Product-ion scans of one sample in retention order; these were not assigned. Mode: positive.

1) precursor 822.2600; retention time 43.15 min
184.0669;0.174|221.9738;0.256|459.2917;0.186|483.2768;0.160|575.5483;0.529|648.6704;0.163|649.5797;1.000|650.5840;0.249|803.7262;0.172|804.7001;0.478.

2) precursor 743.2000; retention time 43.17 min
194.9981;0.466|382.1812;0.969|383.2621;0.745|549.5025;0.629|571.4443;0.767|601.5852;0.426|602.5980;0.684|645.6066;0.442|683.6617;0.405|725.5608;1.000.

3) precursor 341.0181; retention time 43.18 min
91.0576;0.011|324.9874;0.369|341.0185;1.000.

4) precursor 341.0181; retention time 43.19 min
280.2792;0.080|281.2923;0.147|285.2441;0.084|295.3397;0.086|299.2100;0.077|305.2534;0.099|322.3444;0.135|323.2679;0.257|324.9745;1.000|326.0039;0.276.

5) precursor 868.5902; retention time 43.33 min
339.2618;0.140|387.4214;0.114|564.3647;0.083|575.5752;0.349|584.4083;0.082|624.5546;0.209|683.6285;1.000|787.6396;0.110|808.6582;0.125|850.7074;0.302.

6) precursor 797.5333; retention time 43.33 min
184.0733;1.000|195.0032;0.248|222.0136;0.151|295.2437;0.092|305.9813;0.249|313.2523;0.438|313.2738;0.454|369.2792;0.766|387.2895;0.154|625.5193;0.433.

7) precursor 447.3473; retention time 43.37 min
99.1198;0.122|141.0460;0.601|148.9664;0.028|287.9873;0.026|289.1070;1.000|307.1814;0.199.

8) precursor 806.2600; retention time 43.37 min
280.9637;0.375|371.0968;0.406|373.0984;0.291|431.0876;0.448|447.1026;0.406|503.1405;0.544|504.0769;0.375|505.0848;1.000|742.5984;0.458|743.2598;0.889.

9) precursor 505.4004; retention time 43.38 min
281.0370;0.908|281.9472;0.431|283.0192;0.966|343.0363;0.162|417.0925;0.351|418.2112;0.162|459.3702;0.307|460.3055;1.000|487.5626;0.436|489.2389;0.181.

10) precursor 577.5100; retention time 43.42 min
239.2190;0.508|240.2265;0.550|263.2937;0.616|264.2783;0.891|265.2638;0.464|319.2711;0.612|320.2481;1.000|321.3304;0.639|503.4711;0.550|559.4266;0.595.

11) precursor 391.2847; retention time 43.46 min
113.0565;0.325|149.0130;0.951|166.9673;0.191|260.9966;0.207|279.1180;1.000|373.3470;0.074.

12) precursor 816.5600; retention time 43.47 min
184.0884;0.102|198.9601;0.068|327.3177;0.069|557.5515;0.036|599.4964;1.000|600.4307;0.071|629.8197;0.049|630.7307;0.077|631.5974;0.735|771.6921;0.031.

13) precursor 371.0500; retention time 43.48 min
128.9692;0.071|146.9543;0.062|195.0195;0.109|241.1485;0.070|259.1265;0.200|295.0226;0.051|311.0300;0.053|328.9875;0.500|353.0131;0.134|355.0340;1.000.

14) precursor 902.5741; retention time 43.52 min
287.0022;0.581|456.3831;0.212|469.3385;0.205|717.6271;0.365|791.6440;0.289|815.5844;0.822|816.6157;0.303|817.5337;1.000|842.6073;0.536|884.6614;0.281.

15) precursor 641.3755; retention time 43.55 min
194.9206;1.000|355.1106;0.360|371.0692;0.457|579.4829;0.473|582.4731;0.228|593.0974;0.941|597.4548;0.351|623.7443;0.196|624.6024;0.577|625.5062;0.465.

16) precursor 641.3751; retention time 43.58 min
194.9673;1.000|341.2708;0.049|456.2696;0.046|469.3947;0.045|559.5328;0.035|578.3505;0.088|580.9161;0.046|596.5206;0.093|623.3438;0.249|624.2811;0.056.

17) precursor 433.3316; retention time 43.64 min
85.1173;0.312|127.0574;0.494|141.0765;0.630|148.9741;0.276|275.1071;0.975|289.1350;1.000|293.1534;0.266|307.1776;0.269|320.9421;0.440|322.9228;0.254.

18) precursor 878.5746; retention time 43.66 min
287.0098;0.144|605.5768;0.115|671.6084;0.109|693.4774;0.561|791.5598;1.000|792.6083;0.194|793.5891;0.509|818.6696;0.165|860.6940;0.369|861.5793;0.124.

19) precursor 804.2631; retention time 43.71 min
91.0223;0.053|92.9347;0.053|184.0733;1.000|299.0612;0.101|355.0703;0.156|365.1858;0.056|536.1268;0.051|668.5862;0.051|711.9997;0.051|790.6135;0.051.

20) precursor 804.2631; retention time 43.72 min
281.0204;0.486|297.1586;0.172|355.0779;0.345|371.0922;0.622|429.1000;0.504|445.1414;0.479|503.0764;1.000|519.1577;0.231|619.5751;0.123|741.1079;0.724.

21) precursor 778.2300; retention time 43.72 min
184.0096;0.161|371.1851;0.120|372.3210;0.100|431.2092;0.153|447.2346;0.126|503.1882;0.119|504.2351;0.128|505.2039;0.290|741.9524;0.094|743.1476;1.000.

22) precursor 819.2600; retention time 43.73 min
195.0273;0.051|575.6302;0.608|601.5472;0.556|602.5510;0.702|603.5094;0.028|625.5316;0.075|634.6241;0.116|646.6428;0.027|647.5203;1.000|774.6849;0.027.

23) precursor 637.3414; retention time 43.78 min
228.9765;0.061|285.0601;0.060|297.0633;0.154|353.1344;0.231|367.1558;0.102|375.0815;0.372|431.1400;1.000|432.0969;0.064|581.2210;0.170|637.3445;0.303.

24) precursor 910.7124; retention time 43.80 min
283.1332;0.299|606.3434;0.217|650.6143;1.000|791.5156;0.964|823.5535;0.563|847.7200;0.199|874.9860;0.206|892.6339;0.347|893.5060;0.261|910.7013;0.757.

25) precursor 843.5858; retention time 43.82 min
599.5064;1.000|600.2183;0.041|625.6370;0.027|626.5801;0.136.

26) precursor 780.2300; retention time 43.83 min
124.9998;0.064|138.8326;0.023|146.9824;0.024|184.0732;1.000|185.0767;0.124|186.0767;0.033|198.9745;0.067|289.3566;0.024|487.9678;0.024|649.7256;0.030.

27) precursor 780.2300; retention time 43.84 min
183.9807;0.777|185.0161;0.181|507.1479;0.141|563.4932;0.600|639.5499;0.480|721.5586;0.440|735.3975;0.229|745.0354;1.000|761.4924;0.275|762.4552;0.359.

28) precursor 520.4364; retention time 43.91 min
433.3456;0.130|439.1729;0.134|457.2842;0.316|460.2937;0.144|462.3986;0.128|475.3929;0.986|502.3157;1.000|503.4238;0.651|504.2840;0.227|511.8326;0.199.

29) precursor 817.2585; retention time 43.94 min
95.0856;0.068|184.0732;0.568|185.0779;0.064|195.0035;0.096|198.9745;1.000|216.9848;0.062|439.2188;0.080|535.2449;0.052|562.2518;0.087|601.5186;0.656.

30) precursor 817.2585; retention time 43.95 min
184.0498;0.020|198.9080;0.045|600.5790;0.041|601.5933;1.000|632.6486;0.028|633.6895;0.161|645.6189;0.037|800.6141;0.037.

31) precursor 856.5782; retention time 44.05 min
119.0853;0.059|124.9375;0.091|142.9478;0.104|184.0734;0.206|207.9978;0.128|305.9813;0.180|463.2198;0.108|465.2367;0.400|485.2044;0.550|769.4738;1.000.

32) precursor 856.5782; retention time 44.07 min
258.0273;0.034|305.8995;0.029|599.4777;0.049|671.4995;1.000|672.2382;0.029|769.4653;0.551|770.4878;0.029|838.4708;0.048.

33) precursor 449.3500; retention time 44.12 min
85.0979;0.206|99.0578;0.205|141.0719;0.688|142.0670;0.474|143.0762;0.163|289.1639;0.395|290.1357;0.887|291.1044;1.000|308.1457;0.181|309.1829;0.233.

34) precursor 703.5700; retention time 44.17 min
183.9993;1.000|185.0231;0.259|186.0177;0.109|644.5274;0.028|685.5981;0.175.

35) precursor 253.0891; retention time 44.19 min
111.1228;0.062|169.0838;0.089|175.1062;0.074|193.0922;0.277|194.9953;0.648|197.1493;0.088|207.1365;0.188|210.9671;0.975|217.1285;0.229|235.1143;1.000.

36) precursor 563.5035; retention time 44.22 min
233.2005;0.054|239.1396;0.151|251.2487;0.284|265.1727;0.072|307.1815;0.067|423.0650;0.239|475.0609;0.035|489.4666;0.064|545.4235;0.099|563.5080;1.000.

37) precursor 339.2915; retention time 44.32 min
95.0553;0.253|109.1330;0.268|111.0930;0.183|121.1534;0.232|135.0544;0.292|149.1540;0.276|163.1606;0.146|165.1757;0.141|247.2527;0.655|321.2965;1.000.

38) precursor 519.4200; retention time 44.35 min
281.1309;0.180|415.1198;0.149|456.3767;0.140|459.3640;0.182|460.2994;0.120|474.3972;0.387|500.5653;0.253|501.4845;1.000|502.4462;0.396|503.1860;0.320.

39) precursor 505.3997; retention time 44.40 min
283.1319;0.238|416.7981;0.118|426.4564;0.117|445.4958;0.129|460.4324;1.000|469.4617;0.110|487.4644;0.391|488.4132;0.219|489.0624;0.293|505.3936;0.293.

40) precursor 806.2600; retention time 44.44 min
183.9956;0.833|371.0857;0.365|431.1131;0.339|504.1288;0.305|505.0746;0.564|621.5968;1.000|719.6252;0.598|724.7102;0.382|743.2855;0.611|788.5481;0.656.

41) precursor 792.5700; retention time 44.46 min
437.2188;0.234|463.2880;0.036|575.5521;1.000|605.6624;0.064|606.5829;0.068|607.6055;0.419|651.5612;0.043|729.2046;0.061|774.4423;0.039|775.5604;0.050.

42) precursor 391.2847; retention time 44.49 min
113.0703;0.362|148.9938;1.000|166.9640;0.224|261.1075;0.184|279.1367;0.998|346.2723;0.020|373.3638;0.059|374.3319;0.027.

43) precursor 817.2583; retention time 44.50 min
124.9997;0.048|184.0733;1.000|185.0770;0.117|195.0030;0.055|198.9742;0.410|216.9843;0.035|235.0486;0.027.

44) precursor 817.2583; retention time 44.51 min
184.0417;0.451|198.9273;0.161|599.4767;0.213|600.5372;0.338|631.6083;0.378|632.6552;1.000|645.4998;0.278|757.6052;0.111|798.6429;0.174|799.7234;0.283.

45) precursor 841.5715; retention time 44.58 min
625.5542;0.281|655.6049;0.081|656.5956;0.142|657.6183;1.000|658.4458;0.027|702.5094;0.031|723.6593;0.056|755.6438;0.030|757.7448;0.037|824.6654;0.053.

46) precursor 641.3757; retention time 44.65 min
194.9966;1.000|456.3961;0.081|495.5299;0.072|517.4539;0.759|518.4651;0.118|577.5692;0.071|581.5033;0.076|596.2790;0.079|623.4296;0.268|624.4126;0.068.

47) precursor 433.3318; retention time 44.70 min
85.0880;0.305|127.0413;0.633|141.0589;0.735|148.9614;0.238|275.1665;1.000|289.1022;0.954|293.1908;0.263|307.1422;0.283|320.9272;0.484|322.9015;0.350.

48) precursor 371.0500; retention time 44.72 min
116.9682;0.150|118.9839;0.022|159.0149;0.029|192.8976;0.021|195.0360;1.000|268.9500;0.078|310.9972;0.102|329.0077;0.113|353.0441;0.043|371.0548;0.059.

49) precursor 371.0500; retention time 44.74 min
128.9556;0.124|146.9114;0.093|194.9604;0.244|241.0644;0.117|259.2166;0.464|295.0085;0.090|310.9381;0.127|328.9630;1.000|353.0606;0.169|355.0627;0.370.

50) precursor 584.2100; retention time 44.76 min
237.0796;1.000|238.0801;0.291|239.0762;0.550|311.0987;0.059|312.0997;0.030|313.0958;0.060.

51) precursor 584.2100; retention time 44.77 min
237.0734;0.166|238.0757;0.072|239.0670;0.109|313.1247;0.022|373.1140;0.051|534.3344;0.070|535.2083;1.000.

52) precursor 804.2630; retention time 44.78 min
183.9430;0.756|280.9742;0.476|355.0291;0.547|371.0711;0.461|429.0091;0.567|445.0428;0.563|503.0680;0.708|619.6273;1.000|740.9709;0.688|786.5710;0.500.

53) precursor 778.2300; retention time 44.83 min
183.9914;1.000|361.3289;0.112|418.2959;0.261|431.1751;0.057|503.1432;0.049|505.2524;0.117|719.5773;0.059|743.1041;0.301|759.6396;0.134|760.6542;0.262.

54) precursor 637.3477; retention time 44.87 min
255.0786;0.026|281.1309;0.058|311.1415;0.110|337.1938;0.063|367.2044;0.157|375.1130;0.068|385.2148;0.044|431.1754;0.393|432.1798;0.027|637.3427;1.000.

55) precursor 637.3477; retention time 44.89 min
311.1351;0.046|337.1761;0.041|353.1734;0.058|367.1917;0.115|375.0799;0.407|385.2048;0.041|417.1352;0.039|431.1650;1.000|432.2165;0.030|581.2632;0.061.

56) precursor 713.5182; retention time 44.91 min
154.9092;0.296|210.9415;0.189|265.2261;0.267|303.1911;0.196|375.1791;0.511|393.2297;0.554|401.2445;0.208|419.2473;0.138|449.3643;0.223|577.5814;1.000.

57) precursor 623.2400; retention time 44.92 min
91.0545;0.530|93.0699;0.529|95.0856;0.816|109.1012;0.884|119.0860;0.621|131.0851;0.850|184.0732;1.000|225.0422;0.692|433.1567;0.582|434.1548;0.599.

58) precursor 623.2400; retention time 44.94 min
313.2643;0.647|337.3808;0.442|372.1783;0.404|417.1687;0.317|559.5010;0.314|567.3879;1.000|577.7521;0.489|578.7008;0.395|604.6627;0.585|605.5654;0.736.

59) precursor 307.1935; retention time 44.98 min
141.1148;0.241|148.9123;1.000|163.0266;0.035|166.9713;0.334|249.1927;0.029|251.0060;0.070|263.1082;0.052|265.0053;0.036|271.1420;0.048|289.1329;0.588.

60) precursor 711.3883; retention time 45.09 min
184.0630;0.042|369.1941;0.110|613.4926;0.118|648.5261;0.257|651.4528;0.042|652.5996;0.043|653.3644;1.000|665.5774;0.096|666.4974;0.982|693.5933;0.141.

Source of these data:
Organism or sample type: Mus musculus
Acquired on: LTQ Orbitrap Velos
Study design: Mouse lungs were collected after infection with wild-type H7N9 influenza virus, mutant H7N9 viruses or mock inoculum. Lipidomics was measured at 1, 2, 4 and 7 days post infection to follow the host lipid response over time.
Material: lung
Method: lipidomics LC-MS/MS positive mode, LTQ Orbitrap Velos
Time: 4 days
Project: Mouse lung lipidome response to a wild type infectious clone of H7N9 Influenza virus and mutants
